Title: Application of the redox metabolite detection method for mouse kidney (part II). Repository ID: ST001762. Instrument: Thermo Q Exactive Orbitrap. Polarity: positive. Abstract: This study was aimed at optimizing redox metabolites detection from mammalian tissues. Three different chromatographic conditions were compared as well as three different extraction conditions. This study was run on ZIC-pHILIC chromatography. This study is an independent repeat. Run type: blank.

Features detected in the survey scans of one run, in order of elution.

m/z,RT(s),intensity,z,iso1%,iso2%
179.990,893,9.7e4,-,-,-
448.364,893,6.8e4,-,-,-
455.912,893,6.2e4,-,-,-
184.133,893,6.0e4,-,-,-
300.928,893,5.5e4,-,-,-
137.096,893,5.4e4,-,-,-
448.291,893,5.3e4,-,-,-
283.165,893,5.0e4,-,-,-
133.101,893,4.9e4,-,-,-
186.112,893,4.3e4,-,-,-
174.149,893,4.1e4,-,-,-
150.091,893,4.0e4,-,-,-
400.306,893,3.8e4,-,-,-
233.211,893,3.3e4,-,-,-
251.070,893,3.1e4,-,-,-
200.165,895,2.1e5,-,-,-
293.174,895,5.2e4,-,-,-
392.960,895,4.9e4,-,-,-
136.076,895,4.9e4,-,-,-
517.904,895,4.7e4,-,-,-
246.170,895,4.7e4,-,-,-
539.164,895,4.6e4,-,-,-
275.258,895,4.2e4,-,-,-
396.916,896,1.6e5,-,-,-
203.128,896,4.7e4,-,-,-
181.159,896,4.6e4,-,-,-
91.054,896,4.3e4,-,-,-
238.165,896,4.3e4,-,-,-
152.071,896,3.6e4,-,-,-
570.457,896,3.2e4,-,-,-
187.144,898,5.7e4,-,-,-
334.911,898,3.6e4,-,-,-
254.175,899,6.8e4,-,-,-
435.338,899,4.5e4,-,-,-
153.131,899,4.1e4,-,-,-
212.149,899,4.0e4,-,-,-
255.232,899,3.8e4,-,-,-
217.180,899,3.6e4,-,-,-
340.248,901,7.2e4,-,-,-
116.016,901,7.1e4,-,-,-
